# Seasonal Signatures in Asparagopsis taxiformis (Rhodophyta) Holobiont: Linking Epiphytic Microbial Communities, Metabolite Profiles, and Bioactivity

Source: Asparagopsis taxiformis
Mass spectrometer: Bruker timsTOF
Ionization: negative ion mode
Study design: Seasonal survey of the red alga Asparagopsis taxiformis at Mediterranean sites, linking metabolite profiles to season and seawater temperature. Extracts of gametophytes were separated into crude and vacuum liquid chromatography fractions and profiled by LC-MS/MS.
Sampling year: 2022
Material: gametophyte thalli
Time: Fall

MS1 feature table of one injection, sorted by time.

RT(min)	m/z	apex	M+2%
7.48	764.9205	3.6e3	-
7.48	590.6537	3.4e3	-
7.48	550.6818	3.2e3	-
7.48	554.6782	3.1e3	-
7.48	492.7165	2.9e3	-
7.48	448.7265	2.8e3	-
7.48	646.5753	2.6e3	-
7.48	450.7243	2.5e3	-
7.48	586.6579	2.3e3	-
7.48	496.7107	2.0e3	-
7.48	608.9958	1.8e3	-
7.48	766.9188	1.7e3	-
7.48	490.7190	1.6e3	-
7.48	542.7078	1.5e3	-
7.48	658.5639	1.5e3	-
7.48	682.5042	1.5e3	-
7.48	506.7308	1.4e3	-
7.48	646.7219	1.3e3	-
7.51	750.5068	7.0e3	-
7.51	213.1864	5.0e3	-
7.51	704.5592	3.3e3	-
7.51	494.7130	3.3e3	-
7.51	252.8335	3.2e3	-
7.51	492.6455	3.2e3	-
7.51	754.5099	3.2e3	-
7.51	490.6468	3.0e3	-
7.51	688.6707	2.0e3	-
7.51	556.7465	2.0e3	-
7.51	586.5015	2.0e3	-
7.51	692.6686	1.6e3	-
7.53	630.6078	7.0e3	-
7.53	792.4581	6.2e3	-
7.53	636.6015	6.2e3	-
7.53	798.4529	6.0e3	-
7.53	496.6724	5.8e3	-
7.53	558.7446	3.2e3	-
7.53	542.6586	2.9e3	-
7.53	584.5026	2.7e3	-
7.53	426.6662	2.6e3	-
7.53	690.6693	2.3e3	-
7.53	790.4593	2.3e3	-
7.53	842.4431	2.2e3	-
7.53	382.8783	2.1e3	-
7.53	490.6782	2.0e3	-
7.53	560.7428	1.8e3	-
7.53	638.5995	1.8e3	-
7.53	602.5786	1.8e3	-
7.53	600.5801	1.7e3	-
7.53	498.6692	1.7e3	-
7.53	512.6551	1.6e3	-
7.53	840.4445	1.6e3	-
7.53	844.4422	1.6e3	-
7.53	464.6659	1.6e3	-
7.53	628.6098	1.5e3	-
7.53	440.7447	1.5e3	-
7.53	382.7596	1.3e3	-
7.53	592.6512	1.2e3	-
7.55	440.6633	7.1e3	-
7.55	492.6761	6.4e3	-
7.55	474.7682	3.6e3	-
7.55	534.6690	3.1e3	-
7.55	296.8236	3.0e3	-
7.55	746.5083	2.6e3	-
7.55	744.5054	2.1e3	-
7.55	742.5072	1.9e3	-
7.55	204.9138	1.4e3	-
7.55	352.8488	1.3e3	-
7.55	322.7573	1.2e3	-
7.57	442.6612	4.2e3	-
7.57	716.9466	2.2e3	-
7.57	294.8247	1.8e3	-
7.57	298.8214	1.7e3	-
7.59	706.6427	3.6e3	-
7.59	126.9361	2.2e3	-
7.61	337.2390	7.8e3	-
7.61	470.7559	5.2e3	-
7.61	708.6406	3.7e3	-
7.61	472.7552	3.5e3	-
7.61	498.6869	2.8e3	-
7.61	468.7575	2.2e3	-
7.61	385.8497	2.1e3	-
7.61	160.9220	1.3e3	-
7.63	498.7413	3.6e3	-
7.63	297.2442	2.8e3	-
7.63	496.7429	2.2e3	-
7.63	522.6852	2.2e3	-
7.63	500.7394	2.1e3	-
7.63	806.4378	2.0e3	-
7.63	804.4406	1.8e3	-
7.63	526.6826	1.8e3	-
7.63	802.4444	1.7e3	-
7.63	569.6226	1.6e3	-
7.65	524.6847	2.6e3	-
7.65	252.7520	1.5e3	-
7.65	724.5161	1.3e3	-
7.66	345.2476	6.1e3	-
7.66	780.8946	1.6e3	-
7.66	262.8390	1.4e3	-
7.68	476.3423	5.4e3	-
7.68	736.9423	2.0e3	-
7.68	576.6543	1.4e3	-
7.70	274.1850	2.4e3	-
7.70	558.6049	2.0e3	-
7.70	734.9449	1.9e3	-
7.70	464.6661	1.5e3	-
7.72	876.8021	1.5e3	-
7.72	655.0188	1.5e3	-
7.74	515.0630	2.6e3	-
7.74	700.9672	1.8e3	-
7.74	772.8673	1.8e3	-
7.74	570.6638	1.6e3	-
7.74	250.7541	1.4e3	-
7.76	321.2107	2.7e3	-
7.76	850.7973	2.1e3	-
7.76	698.9702	1.6e3	-
7.76	586.5992	1.5e3	-
7.78	690.9828	1.5e3	-
7.80	572.6609	2.3e3	-
7.81	616.6106	7.8e3	-
7.81	357.2547	2.1e3	-
7.84	618.6089	7.0e3	-
7.84	746.9557	5.4e3	-
7.84	472.9126	4.8e3	-
7.84	782.9313	4.0e3	-
7.84	263.1659	3.5e3	-
7.84	828.8806	3.3e3	-
7.84	826.8810	2.9e3	-
7.84	492.7335	1.8e3	-
7.84	874.8694	1.6e3	-
7.84	210.8875	1.3e3	-
7.86	534.6855	3.6e3	-
7.86	609.0146	3.4e3	-
7.86	784.9298	1.5e3	-
7.90	670.5939	2.9e3	-
7.90	720.5780	2.7e3	-
7.90	718.5792	2.6e3	-
7.90	626.6447	2.2e3	-
7.90	158.9392	1.2e3	-
7.90	780.9297	9.9e2	-
7.92	273.1500	7.6e3	-
7.92	586.6705	4.1e3	-
7.92	672.5912	3.6e3	-
7.92	674.5899	2.7e3	-
7.92	628.6414	2.4e3	-
7.92	534.6700	1.7e3	-
7.92	653.0018	1.3e3	-
7.94	374.9069	2.6e3	-
7.94	166.8978	1.9e3	-
7.94	735.0214	1.5e3	-
7.96	510.7584	2.6e3	-
7.98	596.5625	6.3e3	-
7.98	640.5526	5.6e3	-
7.98	512.7573	4.7e3	-
7.98	590.5687	4.4e3	-
7.98	642.5497	4.1e3	-
7.98	638.5545	3.7e3	-
7.98	514.7555	2.4e3	-
7.98	598.5621	2.2e3	-
7.98	367.1643	1.3e3	-
8.00	513.3053	3.9e3	-
8.00	576.5975	2.5e3	-
8.00	527.2996	2.1e3	-
8.00	497.3417	1.2e3	-
8.00	586.6007	1.2e3	-
8.03	684.5020	6.5e3	-
8.03	686.5004	6.5e3	-
8.03	682.5044	3.8e3	-
8.03	558.6052	3.4e3	-
8.03	560.6029	3.3e3	-
8.03	688.4984	3.1e3	-
8.03	574.6012	2.6e3	-
8.03	537.3287	2.6e3	-
8.03	780.9702	1.7e3	-
8.03	778.9701	1.6e3	-
8.05	534.7784	2.9e3	-
8.05	536.7750	2.8e3	-
8.07	244.7876	3.8e3	-
8.07	353.2339	3.5e3	-
8.07	688.9803	2.1e3	-
8.07	693.5265	1.3e3	-
8.07	655.0034	1.3e3	-
8.07	701.5189	1.3e3	-
8.08	580.7246	2.4e3	-
8.08	699.0465	1.6e3	-
8.08	690.9753	1.6e3	-
8.08	350.7530	1.3e3	-
8.10	335.2235	3.5e3	-
8.10	277.2179	3.4e3	-
8.10	638.6546	3.3e3	-
8.10	578.7279	2.1e3	-
8.10	636.6564	1.9e3	-
8.10	738.9622	1.2e3	-
8.12	640.6523	2.2e3	-
8.12	692.9862	1.4e3	-
8.14	485.0773	3.0e3	-
8.14	726.9539	1.4e3	-
8.14	686.9287	1.2e3	-
8.16	690.9851	1.7e3	-
8.16	768.9001	1.6e3	-
8.16	700.9865	1.5e3	-
